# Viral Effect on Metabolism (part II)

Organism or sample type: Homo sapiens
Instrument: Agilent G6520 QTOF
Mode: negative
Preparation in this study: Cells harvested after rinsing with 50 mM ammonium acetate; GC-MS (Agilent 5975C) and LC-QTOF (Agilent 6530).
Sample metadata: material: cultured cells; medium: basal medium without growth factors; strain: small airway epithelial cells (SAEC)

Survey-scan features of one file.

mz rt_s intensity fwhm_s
307.015 1526 1.5e3 34
262.076 1526 1.3e3 33
272.033 1528 1.5e3 68
881.025 1529 1.4e3 293
446.276 1529 1.2e3 44
225.074 1530 1.6e3 8
180.995 1531 1.4e3 53
196.906 1532 2.2e3 30
263.105 1532 1.2e3 25
398.865 1533 1.4e3 16
288.910 1534 1.7e3 42
418.254 1535 1.8e3 27
489.294 1536 1.2e3 6
462.283 1537 1.2e3 14
254.910 1538 1.6e3 8
248.973 1538 1.5e3 70
460.307 1538 1.4e3 45
365.238 1538 1.3e3 11
225.072 1539 1.4e3 7
412.824 1540 2.3e3 208
270.937 1541 1.6e3 22
477.323 1541 1.4e3 17
414.873 1542 2.0e3 61
391.247 1543 1.7e3 70
307.013 1543 1.6e3 19
314.880 1544 1.2e3 13
565.325 1544 1.2e3 37
365.231 1545 1.6e3 6
404.983 1547 1.8e3 203
262.075 1548 1.3e3 24
398.866 1548 1.3e3 7
372.867 1548 1.2e3 37
446.278 1549 1.4e3 6
346.017 1552 1.3e3 27
304.172 1553 1.6e3 6
225.076 1554 1.7e3 28
365.236 1554 1.4e3 12
313.988 1555 1.7e3 226
261.127 1556 1.3e3 68
210.969 1556 1.2e3 6
195.036 1557 2.0e3 84
398.863 1557 1.8e3 44
248.971 1557 1.5e3 9
331.999 1558 1.5e3 75
489.290 1558 1.5e3 5
390.965 1559 2.4e3 79
347.214 1562 1.2e3 28
354.856 1563 1.7e3 228
583.352 1563 1.2e3 13
270.937 1565 1.5e3 59
270.883 1566 2.1e3 49
1041.042 1567 1.8e3 6
347.015 1567 1.6e3 40
1034.991 1567 1.3e3 55
286.101 1568 1.6e3 28
288.912 1568 1.5e3 31
256.963 1569 1.4e3 10
353.858 1569 1.2e3 38
370.999 1569 1.2e3 19
211.065 1570 1.5e3 99
534.809 1570 1.4e3 54
134.974 1571 1.5e3 81
414.875 1572 1.8e3 12
327.013 1572 1.7e3 58
318.890 1572 1.4e3 100
312.901 1573 2.1e3 39
583.336 1573 1.4e3 9
220.066 1575 1.5e3 23
489.289 1575 1.2e3 9
311.902 1576 2.3e3 221
273.026 1576 1.3e3 18
418.251 1577 1.7e3 44
297.029 1577 1.4e3 35
462.284 1577 1.3e3 5
354.859 1577 1.2e3 11
225.072 1579 1.5e3 7
389.019 1579 1.4e3 26
341.027 1579 1.2e3 49
346.015 1580 1.2e3 42
210.968 1581 1.3e3 12
194.059 1582 1.2e3 41
261.126 1583 1.5e3 8
254.073 1583 1.2e3 14
307.015 1584 1.8e3 62
175.960 1584 1.3e3 27
256.961 1586 1.6e3 51
446.282 1587 1.5e3 6
314.986 1587 1.3e3 44
347.215 1588 1.8e3 20
225.076 1590 2.1e3 22
176.937 1590 1.7e3 21
460.303 1591 1.5e3 18
94.982 1591 1.4e3 83
781.473 1592 2.1e3 207
332.002 1593 1.2e3 15
263.104 1594 1.4e3 37
783.444 1595 1.7e3 90
451.305 1596 1.8e3 7
929.547 1596 1.7e3 22
949.520 1596 1.3e3 13
272.034 1597 2.0e3 133
931.519 1597 1.2e3 15
947.556 1598 1.3e3 19
345.081 1598 1.2e3 20
274.053 1599 1.5e3 56
178.047 1599 1.2e3 30
623.354 1601 1.3e3 16
478.308 1602 1.6e3 13
253.218 1602 1.5e3 15
633.391 1602 1.3e3 32
611.347 1602 1.2e3 15
120.032 1603 2.3e3 11
397.139 1603 1.4e3 46
287.097 1603 1.3e3 12
873.518 1603 1.2e3 24
319.265 1605 1.6e3 47
317.232 1605 1.6e3 22
273.030 1605 1.5e3 34
505.293 1605 1.5e3 16
516.304 1605 1.4e3 11
799.484 1606 1.3e3 44
529.272 1606 1.2e3 10
291.216 1607 2.4e3 49
627.366 1607 1.8e3 51
311.217 1607 1.6e3 20
776.434 1607 1.2e3 20
601.348 1608 2.3e3 18
287.047 1608 2.2e3 152
517.289 1608 1.7e3 41
316.264 1608 1.6e3 12
590.349 1608 1.6e3 7
549.299 1608 1.3e3 25
269.243 1608 1.2e3 4
406.253 1609 2.3e3 10
255.023 1609 2.3e3 15
294.985 1609 1.8e3 61
299.225 1609 1.6e3 6
567.300 1609 1.3e3 26
507.302 1609 1.3e3 14
785.416 1609 1.2e3 31
643.382 1609 1.2e3 10
512.289 1609 1.2e3 15
339.202 1610 1.8e3 9
548.296 1610 1.7e3 24
513.288 1610 1.6e3 36
506.318 1610 1.4e3 9
711.426 1610 1.4e3 13
494.278 1610 1.3e3 26
472.274 1610 1.2e3 21
322.214 1611 2.0e3 5
499.289 1611 2.0e3 29
438.968 1611 1.8e3 14
636.367 1611 1.8e3 62
505.286 1611 1.5e3 11
132.015 1611 1.3e3 25
514.301 1612 2.2e3 47
515.288 1612 2.1e3 23
286.105 1612 2.1e3 7
492.323 1612 2.0e3 6
303.220 1612 2.0e3 22
431.274 1612 1.9e3 46
611.341 1612 1.8e3 25
663.356 1612 1.7e3 92
254.074 1612 1.7e3 8
344.280 1612 1.6e3 39
471.283 1612 1.6e3 24
479.304 1612 1.5e3 20
345.087 1612 1.5e3 22
194.984 1612 1.5e3 15
633.382 1612 1.4e3 25
567.312 1612 1.4e3 17
424.277 1612 1.4e3 23
602.352 1612 1.3e3 18
725.444 1612 1.3e3 40
306.161 1612 1.3e3 11
700.421 1612 1.2e3 21
349.198 1612 1.2e3 19
559.299 1612 1.2e3 10
798.494 1612 1.2e3 46
486.263 1612 1.2e3 11
485.271 1613 2.3e3 10
650.418 1613 2.3e3 57
757.433 1613 2.2e3 24
495.292 1613 2.0e3 32
236.180 1613 1.9e3 35
278.157 1613 1.9e3 21
377.198 1613 1.8e3 21
504.313 1613 1.7e3 13
444.258 1613 1.6e3 26
619.343 1613 1.6e3 11
540.310 1613 1.5e3 18
642.408 1613 1.4e3 17
437.279 1613 1.4e3 12
665.348 1613 1.4e3 15
639.356 1613 1.3e3 34
440.271 1613 1.3e3 8
329.230 1613 1.3e3 13
267.035 1613 1.2e3 4
538.329 1614 2.4e3 75
637.361 1614 2.0e3 45
